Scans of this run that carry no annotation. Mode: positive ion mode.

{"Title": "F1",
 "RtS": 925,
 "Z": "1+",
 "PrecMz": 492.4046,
 "mz": [91.1125, 92.8646, 128.9531, 149.0232, 164.9208, 210.1839, 224.2299, 236.2364, 237.0800, 252.2327, 264.2681, 280.2618, 427.4625, 474.4689],
 "y": [145, 147, 548, 1000, 358, 255, 150, 876, 733, 162, 365, 259, 165, 861]}

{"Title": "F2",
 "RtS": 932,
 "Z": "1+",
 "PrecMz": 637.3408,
 "mz": [225.0682, 243.0189, 255.0787, 281.1306, 293.1306, 297.1258, 311.1414, 312.1443, 315.1362, 319.0502, 337.1933, 338.1969, 353.1885, 367.2042, 368.2072, 375.1130, 385.2145, 417.1601, 431.1753, 432.1790, 449.1319, 637.3453],
 "y": [9, 15, 25, 55, 13, 14, 113, 11, 11, 9, 67, 9, 17, 174, 24, 72, 45, 13, 429, 60, 40, 1000]}

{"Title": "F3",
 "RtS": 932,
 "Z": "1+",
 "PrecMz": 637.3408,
 "mz": [281.2104, 297.2776, 311.2047, 319.1064, 337.2563, 353.2568, 367.2674, 375.1508, 385.2376, 417.1820, 431.1724, 431.8672, 449.1436, 581.2923],
 "y": [34, 22, 48, 25, 44, 54, 123, 411, 45, 37, 1000, 25, 28, 45]}

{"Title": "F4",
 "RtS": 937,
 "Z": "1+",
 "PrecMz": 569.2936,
 "mz": [401.1071, 457.1690, 513.2317],
 "y": [200, 1000, 158]}

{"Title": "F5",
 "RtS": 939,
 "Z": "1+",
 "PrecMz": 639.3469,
 "mz": [99.0259, 146.9818, 147.1163, 164.9295, 243.0174, 255.0784, 256.0813, 281.1287, 282.1333, 297.1255, 311.1405, 312.1441, 313.1442, 337.1943, 338.1961, 339.1965, 354.1939, 367.2032, 368.2065, 369.2077, 375.1113, 376.1152, 377.1207, 385.2153, 386.2173, 387.2151, 431.1745, 432.1778, 433.1809, 449.1313, 450.1331, 451.1301, 474.4661, 514.4590, 515.4625, 639.3480],
 "y": [21, 169, 19, 26, 15, 25, 12, 38, 42, 15, 83, 83, 27, 45, 62, 18, 21, 120, 172, 51, 45, 62, 17, 26, 37, 21, 292, 501, 197, 61, 100, 62, 25, 521, 354, 1000]}

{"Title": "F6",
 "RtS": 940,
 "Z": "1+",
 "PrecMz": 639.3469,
 "mz": [368.2612, 375.1133, 376.1169, 377.0994, 431.2045, 432.1663, 433.1827, 514.5186, 515.4697],
 "y": [26, 68, 87, 34, 122, 215, 106, 1000, 867]}

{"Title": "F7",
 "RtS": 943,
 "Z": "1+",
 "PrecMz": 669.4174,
 "mz": [311.3043, 353.0979, 363.1639, 364.3340, 395.3833, 399.4359, 480.3598, 507.7665, 511.1597, 537.4819, 541.8557, 545.5402, 567.4086, 568.9909, 580.4114, 589.6017, 604.5121, 611.3707, 612.1775, 613.2660, 632.3506, 633.4362, 634.5782, 651.4321, 652.6588, 659.4565],
 "y": [22, 24, 32, 24, 20, 26, 22, 20, 22, 20, 25, 55, 22, 35, 20, 22, 36, 1000, 50, 26, 41, 27, 27, 267, 70, 29]}

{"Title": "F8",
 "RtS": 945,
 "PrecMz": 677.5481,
 "mz": [124.9998, 184.0734, 185.0768, 186.0776],
 "y": [23, 1000, 277, 118]}

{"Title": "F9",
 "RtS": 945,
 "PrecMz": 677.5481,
 "mz": [184.0193, 184.9540, 185.9828, 658.4726, 659.5032],
 "y": [1000, 216, 40, 103, 41]}

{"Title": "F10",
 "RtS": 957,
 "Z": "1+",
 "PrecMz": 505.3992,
 "mz": [250.1794, 283.2326, 305.2470, 329.3973, 331.3427, 341.9430, 345.2078, 347.2617, 349.1926, 362.1747, 381.7533, 384.2697, 399.1763, 406.3229, 407.3897, 409.7888, 418.3892, 419.2650, 420.0923, 420.9373, 422.2792, 432.7580, 445.0800, 446.1764, 447.0361, 447.9656, 459.0125, 460.2864, 461.0934, 466.9615, 473.2649, 482.2653, 486.6710, 487.4611, 488.3206, 497.0027],
 "y": [40, 36, 29, 45, 37, 36, 49, 47, 47, 34, 30, 30, 37, 44, 50, 40, 39, 150, 124, 46, 35, 31, 241, 166, 91, 51, 50, 81, 91, 29, 45, 102, 87, 584, 159, 1000]}

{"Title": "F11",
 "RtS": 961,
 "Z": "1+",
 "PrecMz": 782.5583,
 "mz": [184.0007, 185.0224, 186.0296, 641.6102, 697.5270, 723.6898, 724.5853, 764.6445],
 "y": [1000, 250, 112, 35, 439, 29, 421, 25]}

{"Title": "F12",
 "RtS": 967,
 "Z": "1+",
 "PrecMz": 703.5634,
 "mz": [184.0997, 184.9870, 186.0340, 684.6092, 685.6137],
 "y": [1000, 202, 38, 123, 48]}

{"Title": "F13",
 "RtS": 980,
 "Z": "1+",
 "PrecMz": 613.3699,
 "mz": [444.1797, 445.1832, 499.2386, 500.2429, 501.2459, 556.3049, 557.3088],
 "y": [76, 83, 53, 468, 1000, 57, 250]}

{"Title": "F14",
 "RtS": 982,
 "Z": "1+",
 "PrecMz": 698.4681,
 "mz": [136.1679, 146.9815, 184.0711, 262.2538, 263.2573, 311.2931, 324.9918, 328.7078, 350.1602, 356.2283, 377.3120, 398.6721, 415.1151, 443.1706, 499.2397, 500.2450, 514.4605, 515.4630, 552.2752, 555.3028, 575.6090, 611.3625, 639.4539],
 "y": [70, 179, 136, 233, 189, 104, 60, 61, 64, 60, 66, 67, 66, 105, 1000, 116, 148, 713, 67, 724, 58, 251, 300]}

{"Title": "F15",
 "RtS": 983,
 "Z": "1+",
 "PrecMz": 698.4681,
 "mz": [516.5024, 517.4695, 518.5389, 535.5607, 536.5615, 611.3697, 638.4590, 639.4788, 680.5754, 681.4849],
 "y": [25, 128, 85, 39, 42, 1000, 318, 361, 41, 47]}

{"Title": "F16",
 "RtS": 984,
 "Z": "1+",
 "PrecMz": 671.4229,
 "mz": [145.0205, 193.0880, 210.9854, 283.0782, 293.1870, 402.9317, 415.2620, 443.2688, 457.3428, 465.1842, 483.4521, 490.5484, 531.1901, 537.3238, 547.5225, 569.4536, 584.5453, 586.0833, 589.0701, 591.2806, 597.0964, 599.5289, 607.0328, 610.6536, 611.5081, 612.4997, 613.4182, 615.4308, 625.4975, 633.4380, 635.5169, 638.0477, 652.6492, 653.5575, 654.5060, 661.7014],
 "y": [115, 110, 189, 393, 144, 203, 155, 273, 154, 109, 124, 108, 92, 111, 339, 196, 126, 200, 119, 187, 107, 157, 235, 167, 603, 1000, 829, 109, 127, 181, 490, 105, 456, 387, 581, 107]}

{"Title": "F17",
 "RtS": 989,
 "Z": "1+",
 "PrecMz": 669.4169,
 "mz": [178.0954, 239.2101, 266.0966, 330.1847, 331.0017, 345.0199, 391.4143, 392.4676, 393.1921, 413.2343, 417.2958, 479.3960, 480.5095, 488.4952, 493.2432, 505.4578, 522.5245, 528.1339, 539.7205, 542.7081, 545.2582, 551.9579, 575.3962, 577.6249, 605.8842, 611.3281, 613.4692, 632.4060, 636.7139, 638.6664, 650.6057, 651.5847, 652.5724, 654.4988],
 "y": [31, 29, 46, 42, 30, 21, 44, 26, 34, 70, 53, 40, 20, 35, 61, 33, 25, 31, 52, 45, 123, 21, 73, 36, 67, 1000, 59, 23, 25, 91, 68, 159, 70, 32]}

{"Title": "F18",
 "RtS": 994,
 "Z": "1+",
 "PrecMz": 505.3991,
 "mz": [191.1353, 218.1674, 230.1873, 239.2406, 253.1447, 257.0123, 283.3496, 329.2652, 341.9198, 371.0985, 383.4011, 395.6879, 399.3000, 405.4224, 414.8401, 417.0238, 419.9742, 421.4252, 429.0953, 433.3958, 441.7119, 443.4456, 445.3417, 446.2179, 447.2350, 449.3135, 460.4058, 461.7070, 470.2297, 478.4280, 486.7092, 487.5906, 488.4115, 489.2248, 496.9968, 497.7794],
 "y": [46, 24, 37, 37, 49, 27, 21, 33, 74, 139, 49, 23, 22, 23, 41, 21, 69, 37, 27, 67, 38, 44, 234, 45, 97, 48, 44, 98, 48, 31, 162, 547, 113, 31, 1000, 64]}

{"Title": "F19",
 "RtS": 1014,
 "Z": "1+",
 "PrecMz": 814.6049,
 "mz": [146.9819, 184.0734, 184.9023, 236.9260, 242.2042, 257.2004, 271.9168, 606.5130, 609.4863, 631.4700, 734.1689, 755.4590, 796.5729],
 "y": [363, 965, 50, 46, 40, 58, 59, 42, 129, 1000, 49, 93, 115]}

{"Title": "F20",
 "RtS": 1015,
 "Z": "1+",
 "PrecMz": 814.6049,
 "mz": [184.1205, 603.6617, 631.6050, 755.4963, 756.5671, 796.6290],
 "y": [27, 21, 113, 1000, 206, 82]}

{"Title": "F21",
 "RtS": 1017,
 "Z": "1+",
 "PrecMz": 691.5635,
 "mz": [124.9998, 184.0734, 185.0769, 186.0776],
 "y": [35, 1000, 268, 111]}

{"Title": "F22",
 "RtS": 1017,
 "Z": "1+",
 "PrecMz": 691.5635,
 "mz": [184.0916, 185.0022, 186.0584, 672.6146, 673.6204],
 "y": [1000, 213, 31, 115, 47]}

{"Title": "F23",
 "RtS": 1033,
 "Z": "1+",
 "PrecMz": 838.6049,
 "mz": [476.3532, 478.2474, 502.3268, 524.3217, 528.4854, 582.3281, 584.3563, 653.4962, 655.4784, 673.6135, 698.4957, 775.5480, 778.5446, 779.5134, 780.5442, 789.1419, 791.5021, 802.5114, 803.5126, 804.4836, 810.1172, 820.6132, 821.6579, 828.4166],
 "y": [26, 88, 90, 102, 23, 30, 50, 303, 98, 35, 25, 30, 898, 226, 1000, 24, 35, 219, 129, 40, 24, 36, 24, 21]}

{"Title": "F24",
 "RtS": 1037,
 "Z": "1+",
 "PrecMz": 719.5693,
 "mz": [184.0161, 595.4421, 701.5446],
 "y": [1000, 186, 202]}

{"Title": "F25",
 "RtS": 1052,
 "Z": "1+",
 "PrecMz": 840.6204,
 "mz": [227.1612, 461.3727, 500.1858, 502.3660, 528.4229, 556.3094, 560.4018, 655.5351, 657.5194, 729.4238, 755.7546, 770.5440, 778.8354, 779.5914, 780.6271, 781.4825, 782.5991, 804.6779, 805.6570, 806.6479, 807.8204, 808.5640, 822.3598, 823.7429],
 "y": [31, 26, 30, 327, 25, 67, 88, 50, 219, 23, 60, 26, 46, 48, 156, 473, 1000, 301, 121, 48, 30, 21, 77, 35]}

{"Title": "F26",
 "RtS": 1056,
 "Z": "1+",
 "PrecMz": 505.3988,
 "mz": [149.1669, 174.0964, 178.1808, 199.2122, 221.2365, 239.2956, 250.2839, 265.2832, 267.2819, 271.1855, 283.1749, 353.2729, 364.3722, 393.0768, 407.4377, 410.6763, 423.2431, 429.3974, 433.4936, 445.2465, 446.3983, 447.1907, 449.4419, 463.2490, 469.4176, 473.9828, 483.5791, 485.4437, 486.7596, 487.5901, 488.5085, 489.4577, 497.0160, 498.2824],
 "y": [30, 21, 28, 57, 25, 58, 54, 57, 51, 29, 21, 28, 32, 44, 29, 37, 33, 30, 69, 282, 113, 129, 63, 23, 42, 57, 28, 22, 220, 392, 202, 21, 1000, 25]}

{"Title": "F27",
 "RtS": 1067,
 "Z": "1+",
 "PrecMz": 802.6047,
 "mz": [104.1068, 124.9992, 146.9817, 184.0732, 185.0776, 192.0033, 234.0429, 292.0706, 311.2606, 444.2189, 445.2221, 464.3141, 494.0494, 502.3293, 504.2942, 530.6494, 566.9021, 590.5154, 597.4917, 618.5311, 619.4644, 653.4373, 656.4590, 661.5176, 683.4523, 743.4437, 797.3995],
 "y": [57, 42, 440, 1000, 99, 75, 28, 27, 31, 285, 192, 70, 27, 228, 60, 26, 24, 25, 119, 34, 682, 87, 30, 47, 134, 57, 28]}

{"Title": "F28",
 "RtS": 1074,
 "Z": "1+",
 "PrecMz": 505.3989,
 "mz": [221.0936, 223.2099, 235.1290, 237.2166, 239.1818, 248.2745, 249.2198, 265.2765, 283.2588, 301.1650, 329.2408, 355.1384, 385.2972, 406.9887, 417.3048, 420.3217, 421.1626, 430.8050, 433.4851, 441.5289, 444.2567, 445.2929, 446.3511, 447.3098, 448.3584, 449.3867, 451.4189, 452.4441, 462.3593, 469.4546, 486.7213, 487.4761, 488.3878, 496.8953, 497.7411, 499.2194],
 "y": [36, 35, 36, 49, 37, 118, 81, 37, 88, 39, 61, 78, 37, 43, 37, 60, 93, 44, 116, 81, 41, 224, 107, 226, 60, 110, 271, 44, 65, 207, 443, 1000, 134, 799, 131, 55]}

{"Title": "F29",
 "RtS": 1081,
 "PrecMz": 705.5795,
 "mz": [184.0776, 184.9843, 186.0276, 686.5899, 687.6285],
 "y": [1000, 201, 25, 126, 37]}

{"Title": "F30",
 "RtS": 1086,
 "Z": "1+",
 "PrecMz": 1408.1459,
 "mz": [98.9840, 124.9999, 184.0734, 185.0768, 186.0775],
 "y": [35, 101, 1000, 112, 23]}

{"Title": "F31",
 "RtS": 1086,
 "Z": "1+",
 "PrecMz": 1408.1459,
 "mz": [685.6201, 686.6259, 703.7385, 704.5493, 705.4399, 706.4532, 717.6381, 718.6194, 886.7466, 887.6460, 888.5645, 889.5659],
 "y": [33, 32, 946, 1000, 227, 28, 37, 39, 556, 716, 186, 31]}

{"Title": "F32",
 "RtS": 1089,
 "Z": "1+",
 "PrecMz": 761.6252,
 "mz": [184.0350, 462.9055, 463.9058, 478.2731, 483.4849, 502.3871, 504.3873, 505.4022, 519.3264, 521.2933, 522.1588, 523.3492, 526.5040, 573.6276, 578.4338, 579.5601, 589.0972, 593.3057, 599.5366, 620.1144, 621.7310, 623.6858, 633.8141, 637.6260, 700.4139, 701.5032, 702.4622, 703.5764, 719.5682, 725.7034, 726.6601, 732.8680, 735.0478, 743.5390, 744.5480, 745.6096],
 "y": [821, 34, 33, 40, 71, 65, 53, 34, 64, 62, 33, 236, 63, 33, 171, 34, 49, 116, 136, 58, 63, 39, 132, 73, 34, 85, 130, 670, 165, 76, 47, 217, 35, 1000, 78, 37]}

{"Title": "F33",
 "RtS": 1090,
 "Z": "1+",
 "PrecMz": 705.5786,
 "mz": [184.0502, 184.9768, 185.9962, 686.5338, 687.5506],
 "y": [1000, 209, 29, 133, 39]}

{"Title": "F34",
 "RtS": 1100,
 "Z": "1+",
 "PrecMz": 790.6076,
 "mz": [183.9976, 476.4153, 478.4328, 506.5403, 524.2438, 526.3524, 649.4963, 730.4858, 731.4619, 732.5580, 747.6148, 754.5963, 772.5690, 773.6392],
 "y": [1000, 27, 20, 23, 82, 37, 104, 20, 77, 62, 33, 33, 42, 24]}

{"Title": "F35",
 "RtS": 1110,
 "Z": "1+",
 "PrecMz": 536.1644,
 "mz": [147.0658, 149.0449, 167.0556, 207.0325, 221.0845, 223.0638, 225.0431, 239.0952, 281.0512, 299.0620, 326.9662, 341.0179, 344.9768, 355.0705, 359.0288, 415.0371],
 "y": [225, 394, 29, 25, 140, 80, 37, 28, 1000, 429, 193, 152, 146, 28, 67, 282]}

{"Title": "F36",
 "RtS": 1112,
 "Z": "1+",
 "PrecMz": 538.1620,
 "mz": [147.0655, 148.0640, 149.0448, 149.0624, 150.0439, 151.0414, 167.0551, 221.0843, 222.0859, 223.0646, 224.0639, 225.0590, 239.0962, 281.0511, 282.0515, 283.0482, 299.0616, 300.0622, 301.0591, 326.9658, 327.9660, 328.9629, 341.0177, 342.0186, 343.0157, 344.9760, 345.9774, 346.9742, 357.0699, 359.0299, 360.0294, 361.0261, 415.0363, 416.0367, 417.0347, 505.1035],
 "y": [299, 37, 592, 98, 79, 145, 37, 157, 40, 112, 33, 53, 28, 905, 429, 1000, 379, 192, 454, 87, 68, 181, 96, 53, 214, 52, 41, 142, 28, 31, 35, 83, 100, 170, 742, 39]}

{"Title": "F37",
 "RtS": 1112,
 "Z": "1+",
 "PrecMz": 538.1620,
 "mz": [281.0553, 282.0371, 283.0452, 301.0181, 504.0452, 505.0938, 520.1498, 521.1151],
 "y": [85, 51, 111, 22, 54, 403, 167, 1000]}

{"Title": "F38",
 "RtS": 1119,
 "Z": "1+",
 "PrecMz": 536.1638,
 "mz": [147.0658, 149.0449, 167.0554, 207.0327, 221.0844, 223.0637, 225.0431, 239.0958, 281.0512, 299.0620, 326.9661, 341.0180, 344.9769, 355.0699, 359.0289, 415.0370],
 "y": [219, 390, 28, 26, 136, 76, 33, 23, 1000, 434, 182, 144, 143, 25, 68, 271]}

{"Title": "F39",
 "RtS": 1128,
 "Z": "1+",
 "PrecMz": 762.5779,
 "mz": [124.9997, 184.0733, 185.0769, 186.0776, 187.0811],
 "y": [41, 1000, 414, 410, 79]}

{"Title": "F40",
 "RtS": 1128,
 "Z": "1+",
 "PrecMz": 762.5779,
 "mz": [184.0177, 185.0199, 186.0317, 187.0499],
 "y": [1000, 451, 358, 58]}

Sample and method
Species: Homo sapiens
Extract: modified Folch chloroform/methanol
Method: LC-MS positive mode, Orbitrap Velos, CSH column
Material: plasma
Data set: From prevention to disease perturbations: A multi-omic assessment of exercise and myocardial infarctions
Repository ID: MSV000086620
